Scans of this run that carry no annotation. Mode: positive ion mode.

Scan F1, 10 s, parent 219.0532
mz,intensity
54.9859,43
56.9619,15
71.9498,31
98.9695,999
116.9788,41
117.9511,11
135.9640,11
158.9865,257
159.0228,160
176.9969,32
177.0287,11
177.9683,29
203.1325,29

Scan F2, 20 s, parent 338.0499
mz,intensity
71.0394,178
71.0518,36
88.0645,196
90.0599,10
101.0605,57
105.0844,17
105.0917,20
124.0410,70
141.0596,54
143.0613,20
177.0443,999
178.1254,15
179.0395,926
181.1329,31
196.0697,24
230.0382,26
232.0464,35
283.0404,19
283.0544,29
285.0427,164

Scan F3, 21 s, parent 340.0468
mz,intensity
71.0386,109
73.0342,98
88.0644,156
90.0623,76
105.0903,29
107.0877,19
126.0416,21
143.0619,33
177.0438,482
179.0401,999
181.0361,335
181.2117,19
196.0692,20
232.0397,21
232.0526,21
234.0298,21
234.0437,82
234.1114,14
285.0463,38
287.0432,140

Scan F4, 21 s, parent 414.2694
mz,intensity
59.0515,109
89.0646,89
103.0350,96
117.0554,205
127.0339,106
131.0708,108
133.0923,218
161.0770,60
171.0792,62
177.1087,63
181.0731,191
198.0973,651
217.0764,209
217.0880,999
263.1515,153
321.0045,423
397.2358,915
397.2612,706
405.7634,952

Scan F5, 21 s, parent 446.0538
mz,intensity
71.0376,42
88.0622,105
90.0606,29
107.0846,24
126.0359,34
177.0417,425
179.0398,999
181.0359,314
194.0689,53
196.0618,21
217.0839,22
230.0491,98
232.0396,98
234.0483,35
234.1060,35
283.0522,245
285.0476,413
287.0409,482
336.0424,28
338.0453,327
340.0497,548
446.0558,80

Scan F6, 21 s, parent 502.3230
mz,intensity
59.0493,31
103.0392,199
177.0439,71
179.0401,36
212.0371,78
214.0325,107
235.1080,41
235.1208,72
236.9980,92
249.0034,517
263.0160,212
291.0168,68
291.0313,114
307.1710,93
309.0255,790
340.0527,74
485.0685,206
485.2877,88
485.3052,113
493.8251,89
502.3286,999

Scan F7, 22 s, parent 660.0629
mz,intensity
117.0581,47
147.0960,475
191.1261,60
229.0824,66
277.0216,72
619.8833,433
622.2064,651
642.1417,624
643.1574,331
651.3925,999
654.3766,334
660.0532,559

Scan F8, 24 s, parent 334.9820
mz,intensity
96.9215,40
112.8964,81
112.9057,11
136.9395,884
137.9400,21
138.9379,943
234.9169,307
236.9153,999
252.8618,39
260.7576,11
260.9274,17
261.0484,71
277.0247,354
334.9799,191

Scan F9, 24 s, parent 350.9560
mz,intensity
104.9933,30
112.8945,486
186.9930,143
252.8564,33
268.8342,166
268.9902,17
268.9977,50
277.0228,285
292.9951,999
350.9554,566

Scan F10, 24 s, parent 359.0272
mz,intensity
112.8971,104
260.9260,22
261.0496,62
276.9036,101
277.0247,999
299.1400,19
359.0276,232

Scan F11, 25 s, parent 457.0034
mz,intensity
112.8958,86
136.9396,34
218.9448,11
276.9022,42
277.0240,147
292.0636,25
292.8760,95
292.9981,999
300.9492,11
359.0248,12
375.0024,51
456.9996,233

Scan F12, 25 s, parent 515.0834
mz,intensity
112.8952,62
136.9397,999
138.9373,548
176.8780,105
218.9420,327
220.9427,208
234.9158,659
236.9154,848
277.0247,193
292.8785,36
292.9976,127
316.9209,579
318.9196,619
332.8975,139
334.8938,607
356.8687,68
414.9012,160
416.8622,69
416.9011,562
432.9649,64
440.8725,44
515.0888,195

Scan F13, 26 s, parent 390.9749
mz,intensity
112.8957,76
136.9395,15
292.8773,106
292.9987,999
390.9753,114

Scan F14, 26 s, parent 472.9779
mz,intensity
112.8956,55
136.9424,29
210.8777,19
218.9482,12
277.0197,15
292.8770,118
292.9976,999
316.9209,30
375.0011,119
390.9727,37
472.9764,246

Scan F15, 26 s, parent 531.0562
mz,intensity
112.8955,48
136.9401,974
138.9381,345
176.8745,201
192.9081,35
202.9720,24
234.9180,786
236.9159,816
284.9700,95
290.8820,19
292.9996,306
316.9211,20
332.8925,491
333.8927,31
334.8947,999
372.8271,22
430.8740,76
432.8677,242
432.8922,63
432.9575,117
448.9402,78
470.7989,129

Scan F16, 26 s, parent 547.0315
mz,intensity
112.8967,48
136.9381,154
186.9957,49
202.9715,102
218.9542,106
234.9067,27
268.8318,95
284.9663,91
292.8664,61
292.8833,31
292.9984,999
300.9428,85
300.9497,31
332.8972,49
351.1625,67
367.0345,69
382.9439,70
382.9514,35
448.9201,92
448.9385,237
448.9826,85
547.0355,768

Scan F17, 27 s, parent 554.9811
mz,intensity
112.8964,49
136.9378,35
218.9313,13
234.9230,14
276.8946,20
277.0168,22
292.8778,129
292.9977,999
300.9461,67
316.9207,42
374.8874,29
374.9920,34
375.0020,93
390.9794,53
414.8930,24
456.8836,90
457.0006,437
457.1677,25
472.8545,19
472.9754,211
506.2830,27
554.9838,320

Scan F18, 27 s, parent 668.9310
mz,intensity
112.8973,80
136.9383,53
210.8705,29
218.9409,67
234.9151,106
236.9165,36
276.9080,63
292.8718,193
292.9961,999
308.8486,32
332.8852,52
375.0018,71
390.9726,255
472.8574,135
472.9816,426
488.8243,66
488.9466,216
496.9301,30
570.8445,210
570.9470,161
570.9600,74
629.3679,33

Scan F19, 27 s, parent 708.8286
mz,intensity
136.9414,169
218.9417,114
234.9171,396
292.9958,99
316.9238,332
332.8878,26
332.9035,199
414.8951,157
414.9026,125
512.8661,153
512.8826,240
528.8438,44
610.8499,999
626.8318,97
708.8292,282

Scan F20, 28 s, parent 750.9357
mz,intensity
96.9247,17
136.9382,161
176.8740,23
292.9978,999
316.9221,122
375.0145,33
390.9753,102
472.8651,149
472.9772,882
488.8259,38
488.9492,152
554.7980,162
554.8320,121
554.8545,81
554.9642,162
570.8405,41
570.9554,246
652.9313,88
652.9614,739
750.9312,954

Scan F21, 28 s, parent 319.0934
mz,intensity
78.9564,8
94.9301,132
136.9403,353
138.9383,495
160.8949,17
160.9074,17
176.8722,40
176.9272,6
192.9015,12
218.9446,137
220.9024,26
220.9443,265
221.0482,20
236.9195,129
274.9131,188
319.0947,999

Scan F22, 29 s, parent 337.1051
mz,intensity
94.9298,119
112.9046,24
136.9354,26
138.9380,233
140.9339,153
140.9400,53
176.8736,273
178.8745,238
238.9087,69
238.9927,103
254.9724,71
255.0716,142
277.0229,612
292.8828,38
337.1054,999

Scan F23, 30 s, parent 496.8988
mz,intensity
136.9413,999
136.9527,235
160.9012,510
176.8750,200
218.9478,891
283.1824,169
303.1150,524
316.9106,179
448.3383,638

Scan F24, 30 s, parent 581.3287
mz,intensity
105.0738,6
116.9679,34
133.0878,5
135.1176,11
195.0356,130
195.0881,25
195.1513,29
225.1049,12
241.0986,55
253.0989,78
283.1085,251
293.1437,8
295.1082,104
297.1238,30
300.9468,22
387.1786,14
425.1371,10
463.2180,27
522.2262,50
537.2498,43
581.3278,999

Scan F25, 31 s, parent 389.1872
mz,intensity
105.0701,313
106.0734,253
107.0713,32
107.0775,14
116.9678,124
121.0650,23
122.0695,30
134.9774,40
165.0684,78
166.0773,222
195.0355,509
201.0452,999
353.2458,39
355.2181,52
371.0417,26
371.2666,20

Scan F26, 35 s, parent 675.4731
mz,intensity
89.0603,16
133.0845,12
191.1300,23
203.1638,18
217.1894,10
409.1770,14
416.2122,32
425.1345,151
433.2376,19
437.1955,999
453.1661,126
455.1596,14
455.1758,22
584.2610,11
658.4005,23
666.9638,18
675.4786,598

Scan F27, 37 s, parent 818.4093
mz,intensity
105.0700,14
119.0856,107
135.0802,27
267.1224,18
281.1385,52
295.1178,12
387.1801,206
397.2014,12
404.2068,111
415.2123,999
432.2386,452
818.4106,164

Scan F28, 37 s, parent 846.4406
mz,intensity
119.0857,120
135.0804,38
281.1387,83
295.1173,19
397.2013,20
413.8853,10
415.2103,999
432.2372,384
846.4418,142

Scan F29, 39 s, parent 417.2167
mz,intensity
91.0541,22
92.0591,16
107.0882,24
108.0879,18
115.0548,15
116.0591,20
117.0708,21
118.0759,10
119.0855,728
120.0889,457
120.9152,11
121.0916,91
133.0622,14
135.0797,42
136.0847,29
148.0654,16
195.0316,11
282.1441,18
283.1452,11
296.1239,9
297.1351,9
417.2166,999

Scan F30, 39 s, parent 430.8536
mz,intensity
116.9635,44
119.0812,176
133.0643,999
195.0247,169
195.0365,85
237.0760,187
297.1342,871
377.3029,235
414.2106,247

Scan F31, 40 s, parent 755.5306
mz,intensity
89.0570,57
119.0878,73
145.1230,48
147.1045,65
341.1571,25
341.2446,283
368.2780,26
369.2984,102
415.2188,244
416.2104,163
416.2294,81
432.2297,249
433.2382,83
437.1784,84
437.2056,56
453.1729,911
454.1761,57
455.1565,85
755.5375,999

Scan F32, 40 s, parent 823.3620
mz,intensity
409.1581,98
409.2206,17
437.1931,999
453.1496,15
453.1706,77
823.3686,165

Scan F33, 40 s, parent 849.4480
mz,intensity
119.0859,188
120.0882,95
121.0912,22
135.0802,52
136.0851,21
281.1374,63
282.1434,46
283.1419,52
295.1166,19
398.2002,24
399.2119,21
415.2107,500
416.2149,999
417.2172,929
418.2204,437
432.2352,224
433.2427,458
434.2420,453
435.2472,213
437.1965,18
453.1624,17
849.4529,519

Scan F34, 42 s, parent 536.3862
mz,intensity
59.0553,44
73.0475,49
89.0615,47
101.0959,46
119.0881,75
122.0823,84
133.0837,66
145.1256,184
147.1004,69
159.1364,96
203.1600,65
281.0565,192
342.2658,141
395.1065,45
438.1977,120
453.1751,49
454.1710,999
495.0552,76
495.0725,153
519.1713,130
519.2188,260
527.8792,306

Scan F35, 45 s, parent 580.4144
mz,intensity
59.0525,26
89.0615,36
101.0978,20
103.0847,16
119.0877,19
133.0870,46
145.1205,38
147.1008,21
159.1387,35
166.0712,20
175.1310,16
189.1469,22
191.1243,25
203.1606,21
247.1873,17
285.7108,18
415.2166,16
520.1995,24
558.3860,15
571.9081,150
578.5464,26
580.4168,999

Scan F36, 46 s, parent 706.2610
mz,intensity
119.0843,37
135.0814,15
147.0599,6
158.9738,60
196.9904,21
219.1787,28
274.1538,13
275.0401,605
281.1334,13
291.2715,26
292.0679,115
292.2309,13
292.2725,22
415.2164,183
453.1751,11
706.2661,999

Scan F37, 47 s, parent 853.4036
mz,intensity
437.1934,672
438.1967,999
439.2001,677
853.4064,400

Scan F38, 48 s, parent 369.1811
mz,intensity
55.0572,19
57.0732,12
83.0495,132
129.0682,11
147.1113,18
175.0194,46
257.0564,123
313.1213,999
352.2826,36
369.1836,452

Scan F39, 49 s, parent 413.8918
mz,intensity
83.0499,61
107.0879,104
119.0878,999
133.0676,424
263.1371,162
308.0675,234
313.1035,236
313.1236,207
369.1913,417
397.1975,646

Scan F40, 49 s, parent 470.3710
mz,intensity
59.0505,50
89.0616,22
103.0770,30
115.1139,37
145.1218,19
147.0995,26
159.1387,59
161.1188,20
173.1520,52
203.1623,23
217.1837,50
219.1527,16
261.1958,41
319.2484,28
389.3282,16
395.2949,21
410.1761,24
453.3355,319
453.3563,107
461.8256,17
461.8665,28
470.3688,999

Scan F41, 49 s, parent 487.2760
mz,intensity
59.0634,148
487.2782,999

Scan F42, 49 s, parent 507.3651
mz,intensity
59.0516,91
89.0608,104
116.9715,40
131.1059,56
133.0856,134
159.1354,62
189.1435,50
191.1237,34
195.0345,136
196.8753,34
203.1595,52
426.1981,50
451.1641,207
498.8548,409
507.3649,999

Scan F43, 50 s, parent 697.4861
mz,intensity
89.0616,6
115.1152,21
133.0926,30
145.1179,23
147.1009,47
155.0915,32
159.1380,49
177.1134,26
195.0271,9
221.1351,19
235.1495,20
278.7065,32
437.1917,195
453.1620,14
453.1815,27
697.4857,999

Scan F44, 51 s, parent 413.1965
mz,intensity
59.0539,49
59.0636,61
89.0595,45
111.0407,83
119.0843,17
119.0920,34
133.0649,696
148.8885,187
181.1033,85
232.9816,344
250.9878,200
279.1222,218
279.1296,282
293.0019,216
293.0191,81
311.0132,320
396.2863,31
396.3091,204
404.3040,63
413.1977,999

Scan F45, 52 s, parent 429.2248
mz,intensity
59.0612,251
83.0459,20
116.9676,24
117.0722,97
119.0836,826
133.1003,601
149.0951,164
175.0173,119
313.1234,654
369.1779,999
411.3481,136
429.2214,776

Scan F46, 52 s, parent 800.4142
mz,intensity
119.0840,103
133.0693,11
135.0794,32
145.1273,17
175.0155,11
177.1138,13
203.1635,11
219.1050,17
281.1424,47
313.1185,127
369.1816,607
386.2096,282
397.2053,27
414.2380,31
415.2115,999
425.2679,13
432.2404,241
800.4111,190

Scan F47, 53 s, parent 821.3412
mz,intensity
101.0959,14
145.1203,26
159.1366,65
203.1643,37
204.1636,33
217.1824,16
407.1336,52
407.1503,66
407.1834,743
423.1518,14
435.7953,14
437.1931,999
453.1663,921
761.3602,14
804.5944,39
804.6113,31

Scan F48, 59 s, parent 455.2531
mz,intensity
59.0633,250
119.0837,13
120.0895,12
274.9327,13
292.9558,9
438.2480,22
438.3544,22
455.2560,999

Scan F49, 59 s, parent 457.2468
mz,intensity
59.0627,259
59.0889,17
119.0846,26
133.1022,26
135.0751,11
156.1368,24
161.1342,100
224.1693,7
319.2042,9
337.2079,108
355.2236,49
396.9730,15
397.2187,22
397.2372,28
404.3106,20
422.3315,20
423.2427,10
440.2683,21
457.2513,999

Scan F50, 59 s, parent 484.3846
mz,intensity
59.0526,74
95.0903,53
100.1088,51
101.0578,69
159.1398,103
173.1547,83
245.2298,38
251.1291,86
273.2655,40
287.2384,61
290.2789,41
319.2206,32
385.3456,36
389.3260,65
389.3424,65
403.3614,380
413.3424,286
431.3521,453
449.3569,479
449.3901,38
467.3632,914
484.3856,999

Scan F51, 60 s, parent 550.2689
mz,intensity
105.0716,23
119.0416,12
182.1982,15
205.1413,24
230.2492,17
260.9947,45
265.1146,72
385.1744,65
393.0846,225
437.1895,35
449.1552,226
477.1809,109
490.1672,25
494.1998,210
494.2455,37
505.2261,216
515.3870,25
533.2039,77
533.3959,74
533.4064,26
548.4753,39
550.2735,999

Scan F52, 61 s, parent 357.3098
mz,intensity
59.0627,999
83.0851,12
190.9410,18
284.1135,22
297.1217,68
340.1763,49
341.0097,97
357.3126,606

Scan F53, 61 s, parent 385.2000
mz,intensity
83.0510,16
85.0286,25
91.0605,34
105.0695,27
105.0760,27
129.0615,10
130.0455,20
133.0631,999
136.1665,31
171.1154,87
189.1248,24
235.1292,26
251.1254,283
265.1432,113
265.1595,58
325.1711,80
325.2118,16
368.2764,205

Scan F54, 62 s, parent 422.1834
mz,intensity
67.0550,11
83.0503,16
85.0266,32
119.0246,41
123.1190,16
129.0712,16
175.0134,133
195.0376,33
227.0425,77
293.0369,253
349.0985,839
405.1575,999
422.1896,300

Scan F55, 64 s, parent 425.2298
mz,intensity
119.1019,135
131.0824,142
157.1075,232
159.1152,468
169.1024,321
171.1089,81
187.1082,592
230.2482,281
239.1439,478
365.1618,118
408.1564,999
408.3318,125

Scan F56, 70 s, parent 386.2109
mz,intensity
57.0738,59
85.0300,36
119.0855,101
131.0893,40
135.0830,26
145.1013,39
159.0805,211
159.1140,125
171.1150,25
173.1321,200
187.1102,43
200.1157,27
201.1271,100
215.1428,424
219.1387,302
249.0478,24
266.1520,25
313.1195,999
351.1939,28
351.2868,32
369.1887,337
386.2093,462

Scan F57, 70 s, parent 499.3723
mz,intensity
59.0534,195
59.0620,300
89.0658,288
103.0708,138
115.1120,146
133.0868,196
159.1365,86
203.1699,97
205.1421,194
439.1062,71
490.8508,999
490.8762,75

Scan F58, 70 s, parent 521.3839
mz,intensity
59.0637,61
89.0618,124
115.1124,113
184.0601,71
184.0781,540
185.0686,71
195.0392,73
401.2171,105
419.1754,215
448.1876,56
504.2249,999
504.2388,177
504.3315,118
512.8821,178
521.3766,587

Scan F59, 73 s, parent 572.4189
mz,intensity
59.0532,28
59.0569,9
103.0772,31
115.1118,18
133.0848,52
147.1025,27
159.1354,21
161.1219,21
177.1145,22
189.1529,23
191.1291,15
229.2202,34
233.1737,13
274.2716,42
365.2480,32
415.2581,23
483.3928,12
537.3927,39
555.4036,92
563.9091,133
570.8943,40
572.4206,999

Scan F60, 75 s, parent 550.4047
mz,intensity
59.0515,45
89.0577,50
91.0539,10
115.1111,34
119.0470,52
119.0537,67
119.0846,365
205.1481,30
265.1072,191
299.7254,18
393.0751,42
399.1750,170
477.1961,140
477.2250,140
505.2135,48
533.2198,74
533.2522,999
541.8812,25
550.4099,979

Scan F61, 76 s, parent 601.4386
mz,intensity
57.0795,10
59.0537,31
89.0643,15
101.0567,16
103.0738,23
133.0881,17
145.1205,33
159.1397,49
159.1534,12
161.1192,12
191.1239,14
203.1658,23
205.1410,23
217.1794,10
249.1676,15
274.2553,22
275.2753,11
541.2589,15
559.4501,23
584.4437,126
592.9288,80
601.4433,999

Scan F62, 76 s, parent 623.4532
mz,intensity
57.0747,7
57.0843,7
59.0502,34
87.0822,15
89.0585,24
101.0623,10
103.0757,10
115.1115,10
131.1029,7
145.1203,8
145.1390,8
147.1028,23
159.1375,30
177.1094,8
191.1273,13
205.1456,30
293.1887,16
314.7426,17
614.4436,8
614.9107,16
614.9391,112
623.4537,999

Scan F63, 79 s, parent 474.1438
mz,intensity
59.0636,82
133.1002,11
175.1145,28
226.9547,29
244.9725,22
253.0600,45
254.9624,46
299.0262,33
333.0610,17
353.2454,49
417.0929,535
417.1313,29
433.1227,999
439.3055,58
439.3316,115
451.1298,106
457.2283,92
474.1491,638

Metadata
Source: Homo sapiens
Clinical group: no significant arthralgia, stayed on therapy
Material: serum
Treatment: before aromatase inhibitor therapy
Method: positive mode
Time: baseline
Dataset: Metabolomics Workbench ST000695 - GNPS - Pilot metabolomics study of aromatase inhibitor associated arthralgias
Accession: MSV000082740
